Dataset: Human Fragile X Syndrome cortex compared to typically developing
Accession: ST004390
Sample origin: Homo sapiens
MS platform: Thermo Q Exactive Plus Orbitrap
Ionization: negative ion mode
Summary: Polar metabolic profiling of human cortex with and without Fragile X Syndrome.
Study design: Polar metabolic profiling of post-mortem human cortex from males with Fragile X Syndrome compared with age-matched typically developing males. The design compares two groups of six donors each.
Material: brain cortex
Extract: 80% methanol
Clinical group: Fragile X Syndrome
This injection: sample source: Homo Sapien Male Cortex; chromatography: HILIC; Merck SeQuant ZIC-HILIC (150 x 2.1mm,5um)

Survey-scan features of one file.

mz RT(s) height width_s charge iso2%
288.120 318 4.8e4 31 - -
365.099 318 4.0e4 4 - -
245.133 318 3.8e4 21 - -
255.243 318 3.6e4 6 - -
220.178 318 3.4e4 4 - -
288.108 318 3.4e4 4 - -
424.134 318 4.0e4 14 - -
452.076 318 4.0e4 19 - -
89.031 319 3.6e5 9 - -
135.025 319 2.8e5 11 - -
213.008 319 2.2e5 18 - -
126.030 319 1.0e5 17 - -
175.010 319 8.5e4 16 - -
263.023 319 7.8e4 20 - -
353.146 319 6.3e4 10 - -
222.044 319 5.1e4 4 - -
276.102 319 4.6e4 31 - -
254.249 319 3.8e4 4 - -
230.072 319 3.5e4 4 - -
258.921 319 3.4e4 23 - -
311.026 321 1.1e5 17 - -
117.018 321 1.1e5 69 - -
91.029 321 1.0e5 10 - -
257.083 321 1.0e5 27 - -
146.024 321 8.4e4 9 - -
135.015 321 7.1e4 7 - -
247.045 321 6.7e4 17 - -
932.498 321 5.5e4 6 - -
271.070 321 4.7e4 11 - -
238.092 321 3.5e4 4 - -
234.956 321 3.4e4 23 - -
375.104 322 1.0e5 14 - -
205.065 322 9.3e4 10 - -
85.028 322 8.8e4 134 - -
129.055 322 7.2e4 6 - -
301.152 322 6.6e4 26 - -
366.963 322 5.2e4 13 - -
392.960 322 4.6e4 4 - -
336.899 322 3.7e4 4 - -
328.040 322 1.2e5 16 - -
288.096 322 4.1e4 13 - -
187.032 323 3.7e5 7 - -
121.028 323 3.5e5 46 - -
244.094 323 2.0e5 24 - -
114.023 323 1.7e5 16 - -
172.957 323 8.0e4 11 - -
72.992 323 7.6e4 14 - -
272.980 323 7.0e4 22 - -
526.121 323 5.0e4 4 - -
226.083 325 2.3e5 27 - -
192.001 325 2.3e5 16 - -
235.039 325 1.8e5 17 - -
180.052 325 1.0e5 23 - -
133.030 325 9.5e4 14 - -
342.111 325 8.4e4 20 - -
301.121 325 5.2e4 30 - -
348.953 325 5.0e4 27 - -
220.147 325 4.5e4 4 - -
245.047 325 3.9e4 10 - -
348.057 325 3.7e4 10 - -
232.925 325 3.5e4 4 - -
243.124 325 3.4e4 4 - -
425.094 326 2.9e5 9 1 2
271.975 326 2.8e5 16 - -
272.973 326 1.3e5 22 - -
290.983 326 1.1e5 12 - -
189.033 326 1.1e5 17 - -
372.076 326 8.3e4 27 - -
264.074 326 8.3e4 4 - -
268.997 326 6.7e4 16 - -
317.125 326 5.1e4 6 - -
255.243 326 4.8e4 3 - -
686.142 326 4.5e4 13 1 -
229.052 326 3.9e4 13 - -
406.902 326 3.6e4 26 - -
151.039 328 3.0e5 21 - -
154.061 328 2.4e5 23 - -
252.965 328 1.0e5 10 - -
257.090 328 5.4e4 4 - -
287.125 328 4.8e4 4 - -
290.991 328 4.7e4 4 - -
220.179 328 3.9e4 4 - -
576.119 328 3.7e4 9 - -
287.990 329 3.1e5 17 - -
129.018 329 2.1e5 18 - -
286.056 329 2.0e5 9 1 -
289.986 329 1.4e5 13 - -
925.718 329 1.0e5 18 - -
174.987 329 8.3e4 9 - -
583.115 329 5.0e4 11 - -
331.162 329 4.7e4 47 - -
314.105 329 4.6e4 4 - -
241.181 329 4.6e4 4 - -
447.076 329 4.3e4 10 - -
316.104 329 4.1e4 4 - -
441.069 329 3.8e4 11 - -
365.966 329 3.7e4 4 - -
337.058 329 3.6e4 4 - -
232.087 331 1.5e5 11 - -
364.095 331 1.5e5 13 - -
279.060 331 1.4e5 13 - -
211.008 331 1.2e5 11 - -
230.114 331 1.0e5 34 - -
226.968 331 1.0e5 19 - -
231.049 331 7.1e4 7 - -
249.024 331 5.7e4 11 - -
267.110 331 4.8e4 30 - -
237.005 331 4.3e4 17 - -
438.099 331 3.8e4 4 - -
461.079 331 1.2e5 13 1 -
315.101 331 9.4e4 14 - -
107.049 332 1.9e5 21 - -
159.029 332 1.9e5 9 - -
103.014 332 1.3e5 13 - -
110.999 332 7.9e4 7 - -
117.055 332 6.5e4 27 - -
262.082 332 6.2e4 10 - -
220.147 332 4.1e4 4 - -
386.132 332 3.9e4 9 - -
341.080 332 3.7e5 6 1 -
222.011 332 3.1e5 3 - -
372.105 332 1.1e5 11 1 -
343.096 332 6.5e4 4 - -
232.924 332 3.8e4 6 - -
237.088 333 1.1e5 33 - -
187.014 333 7.8e4 6 - -
200.061 333 7.4e4 9 - -
175.024 333 5.7e4 16 - -
460.083 333 4.9e4 10 - -
273.078 333 3.8e4 9 - -
330.942 333 3.6e4 4 - -
260.083 334 1.2e5 13 1 -
289.038 334 4.7e4 20 - -
150.016 335 1.3e5 30 - -
216.056 335 1.1e5 13 - -
356.099 335 9.7e4 24 - -
322.041 335 9.5e4 11 - -
217.028 335 8.9e4 9 - -
172.061 335 8.1e4 9 - -
197.075 335 6.5e4 16 - -
88.011 335 5.7e4 7 - -
368.108 335 4.5e4 16 - -
262.098 335 4.0e4 10 - -
371.047 335 4.0e4 16 - -
246.067 336 2.1e5 11 1 34
208.072 336 1.7e5 26 - -
130.050 336 8.5e4 47 - -
152.001 336 8.2e4 13 - -
89.008 336 7.0e4 7 - -
154.086 336 7.0e4 125 - -
116.927 336 6.0e4 10 - -
234.087 336 5.5e4 14 - -
373.137 336 3.9e4 6 - -
121.028 338 2.9e5 21 - -
184.097 338 1.6e5 27 - -
263.095 338 1.3e5 9 1 -
130.038 338 1.0e5 11 - -
135.065 338 9.6e4 21 - -
123.901 338 4.0e4 10 - -
291.042 338 4.0e4 21 - -
103.998 338 3.7e4 14 - -
89.050 339 2.7e5 9 - -
129.018 339 2.1e5 16 - -
181.036 339 1.1e5 19 - -
128.019 339 4.3e4 6 - -
239.065 339 3.3e4 9 - -
128.029 341 1.2e5 7 - -
231.098 341 7.5e4 27 - -
112.984 341 6.5e4 114 - -
167.057 341 5.9e4 75 - -
317.099 341 5.1e4 24 - -
86.023 341 3.8e4 10 - -
514.162 341 3.7e4 21 - -
332.056 341 3.6e4 11 - -
109.040 342 3.8e5 6 - -
132.056 342 3.8e5 7 - -
145.051 342 3.3e5 6 - -
83.024 342 3.1e5 6 - -
148.051 342 1.9e5 6 - -
91.029 342 1.8e5 7 - -
131.035 342 1.7e5 6 - -
171.067 342 1.6e5 7 - -
120.056 342 1.6e5 7 - -
150.066 342 1.4e5 4 - -
134.035 342 1.3e5 6 - -
157.051 342 1.3e5 6 - -
121.051 342 1.3e5 9 - -
118.040 342 1.3e5 6 - -
136.051 342 1.2e5 4 - -
105.045 342 1.2e5 6 - -
133.051 342 1.1e5 4 - -
159.066 342 1.1e5 16 - -
175.061 342 8.9e4 6 - -
93.008 342 8.2e4 6 - -
189.077 342 8.0e4 6 - -
81.045 342 8.0e4 10 - -
147.066 342 8.0e4 6 - -
110.035 342 7.4e4 6 - -
82.040 342 6.8e4 7 - -
124.050 342 5.9e4 6 - -
931.998 342 5.8e4 27 - -
280.079 342 4.0e4 13 - -
243.100 342 3.9e4 5 - -
228.089 342 3.8e4 6 - -
242.103 342 3.4e4 14 - -
136.027 343 1.0e5 17 - -
218.103 343 8.2e4 4 - -
201.113 343 7.4e4 16 - -
507.146 343 6.3e4 21 - -
573.111 343 5.9e4 24 - -
266.090 343 5.1e4 15 - -
218.080 343 4.6e4 11 - -
206.163 343 4.3e4 14 - -
232.925 343 3.6e4 4 - -
485.164 344 6.7e4 21 - -
289.056 345 3.0e5 30 - -
478.162 345 1.0e5 24 - -
302.001 345 9.2e4 27 - -
322.114 345 6.4e4 21 - -
267.054 345 5.3e4 13 - -
305.030 345 4.9e4 26 - -
94.029 345 3.4e4 11 - -
309.046 345 3.3e4 10 - -
268.071 346 2.5e5 22 - -
128.029 346 1.6e5 6 - -
128.038 346 1.5e5 17 - -
169.017 346 1.5e5 17 - -
128.040 346 1.2e5 6 - -
277.074 346 1.0e5 17 - -
185.154 346 5.8e4 132 - -
175.115 346 4.6e4 42 - -
803.236 346 4.2e4 7 - -
153.091 346 3.9e4 11 - -
135.944 346 3.8e4 11 - -
357.089 346 3.8e4 41 - -
543.141 347 2.3e5 19 1 -
411.127 347 7.4e4 34 - -
542.144 347 6.1e4 19 - -
331.073 347 4.8e4 14 - -
424.116 347 4.4e4 19 - -
441.144 347 4.3e4 16 - -
296.074 347 4.2e4 16 - -
151.006 348 3.2e5 24 - -
425.112 348 1.8e5 16 1 -
129.031 348 1.1e5 26 - -
307.084 348 1.1e5 13 - -
237.092 348 5.7e4 15 - -
847.200 348 4.7e4 14 - -
138.019 348 4.5e4 69 - -
825.218 348 4.5e4 13 - -
395.102 348 4.5e4 17 - -
708.162 348 4.3e4 7 - -
336.105 348 3.3e4 16 - -
418.098 348 2.7e5 27 - -
253.019 348 3.8e4 31 - -
365.051 348 3.8e4 17 - -
536.158 349 1.8e5 16 1 -
182.049 349 1.7e5 20 - -
513.159 349 1.2e5 21 - -
143.045 349 5.7e4 16 - -
362.121 349 5.4e4 20 - -
302.099 349 3.7e4 16 - -
267.098 349 5.5e4 59 1 -
176.056 351 2.8e5 26 - -
165.076 351 1.6e5 19 - -
267.089 351 1.1e5 23 - -
246.081 351 1.0e5 29 - -
89.031 351 6.5e4 6 - -
323.116 351 5.4e4 13 - -
127.050 351 4.3e4 13 - -
172.957 352 3.4e5 6 - -
154.946 352 2.8e5 4 - -
246.067 352 2.2e5 3 - -
89.020 352 2.1e5 20 - -
128.030 352 1.5e5 9 - -
295.031 352 1.5e5 6 - -
173.056 352 1.4e5 23 - -
364.095 352 1.3e5 4 - -
300.987 352 1.1e5 3 - -
232.925 352 1.1e5 4 - -
270.976 352 1.1e5 3 - -
110.999 352 9.4e4 30 - -
150.039 352 6.6e4 19 - -
293.070 352 5.0e4 18 - -
146.965 352 4.6e4 16 - -
127.988 352 4.6e4 10 - -
290.059 352 4.5e4 27 - -
221.118 352 4.5e4 4 - -
131.009 352 3.7e4 11 - -
130.093 352 3.5e4 6 - -
269.979 352 3.5e4 4 - -
293.105 352 3.6e4 16 - -
82.028 353 3.4e5 10 - -
128.039 353 1.4e5 11 - -
352.051 353 8.9e4 16 1 -
88.996 353 7.4e4 24 - -
419.102 353 5.5e4 28 - -
414.127 353 4.7e4 16 - -
213.012 353 4.0e4 20 - -
267.054 353 3.8e4 6 - -
294.993 353 3.6e4 52 - -
132.011 353 3.6e4 36 - -
155.009 355 1.5e5 20 - -
236.005 355 9.5e4 14 - -
319.078 355 3.7e4 13 - -
254.015 356 3.0e5 17 1 -
249.055 356 2.7e5 22 - -
302.052 356 2.4e5 13 - -
268.060 356 1.1e5 23 - -
460.115 356 7.5e4 10 1 -
420.097 356 7.2e4 13 - -
208.028 356 5.5e4 20 - -
86.023 356 4.0e4 17 - -
169.086 356 3.4e4 14 - -
283.079 356 3.3e4 10 - -
412.111 357 1.9e5 16 1 -
449.025 357 7.0e4 36 - -
256.094 357 6.8e4 29 1 -
132.056 358 3.0e5 9 - -
173.008 358 2.7e5 16 - -
145.051 358 1.8e5 7 - -
131.035 358 1.5e5 6 - -
171.067 358 1.4e5 9 - -
91.029 358 1.3e5 14 - -
157.051 358 1.3e5 7 - -
120.056 358 1.2e5 19 - -
134.035 358 9.8e4 13 - -
118.040 358 8.7e4 13 - -
105.045 358 8.6e4 19 - -
148.051 358 7.6e4 12 - -
193.017 358 7.2e4 24 - -
136.051 358 7.1e4 13 - -
133.051 358 6.9e4 7 - -
122.035 358 6.8e4 12 - -
175.062 358 6.4e4 7 - -
213.078 358 6.2e4 72 - -
186.078 358 6.0e4 9 - -
189.077 358 5.8e4 7 - -
146.071 358 5.4e4 9 - -
185.056 358 5.3e4 24 - -
229.008 358 5.1e4 10 - -
198.078 358 4.9e4 7 - -
124.050 358 4.9e4 13 - -
202.072 358 4.6e4 16 - -
225.089 358 4.5e4 4 - -
144.056 358 4.2e4 13 - -
133.040 358 4.0e4 6 - -
320.062 358 2.9e5 12 1 -
116.049 359 1.0e5 19 - -
283.069 359 8.3e4 14 - -
260.078 359 6.0e4 20 - -
142.050 359 5.6e4 30 - -
199.097 359 5.6e4 42 - -
434.093 359 5.3e4 14 - -
349.126 359 5.0e4 11 - -
112.039 359 4.6e4 34 - -
177.077 359 4.0e4 6 - -
297.071 359 3.4e4 13 - -
318.101 359 5.0e4 14 - -
493.146 359 4.2e4 13 1 -
295.055 359 3.9e4 11 - -
225.064 361 8.5e4 16 1 -
188.075 361 6.0e4 19 - -
317.996 361 4.8e4 14 - -
142.065 361 4.0e4 13 - -
89.020 362 2.3e5 20 - -
147.029 362 9.2e4 35 - -
366.050 362 7.7e4 13 1 -
337.061 362 6.1e4 16 - -
200.075 362 6.0e4 16 - -
311.050 362 5.9e4 10 - -
140.985 362 5.7e4 16 - -
114.018 362 3.8e4 10 - -
482.097 362 3.7e4 14 1 -
159.077 363 1.8e5 24 - -
384.061 363 1.3e5 12 1 -
155.082 363 7.0e4 27 - -
194.029 363 6.0e4 19 - -
365.120 363 5.9e4 16 - -
318.047 363 5.7e4 13 - -
343.992 363 4.3e4 16 - -
135.044 363 3.9e4 14 - -
393.073 363 3.7e4 12 - -
198.954 363 3.5e4 22 - -
338.073 365 1.8e5 13 - -
226.996 365 1.0e5 18 - -
301.073 365 5.0e4 10 - -
145.061 365 3.6e4 19 - -
415.054 365 3.5e4 14 1 -
125.034 365 3.5e4 10 - -
228.993 365 3.9e4 16 - -
121.049 366 2.8e5 7 - -
98.023 366 2.4e5 23 - -
126.994 366 1.8e5 7 - -
130.040 366 8.3e4 13 - -
359.053 366 4.7e4 10 - -
102.018 366 3.8e4 35 - -
148.001 366 3.7e4 13 - -
113.034 366 3.6e4 23 - -
95.024 366 3.5e4 12 - -
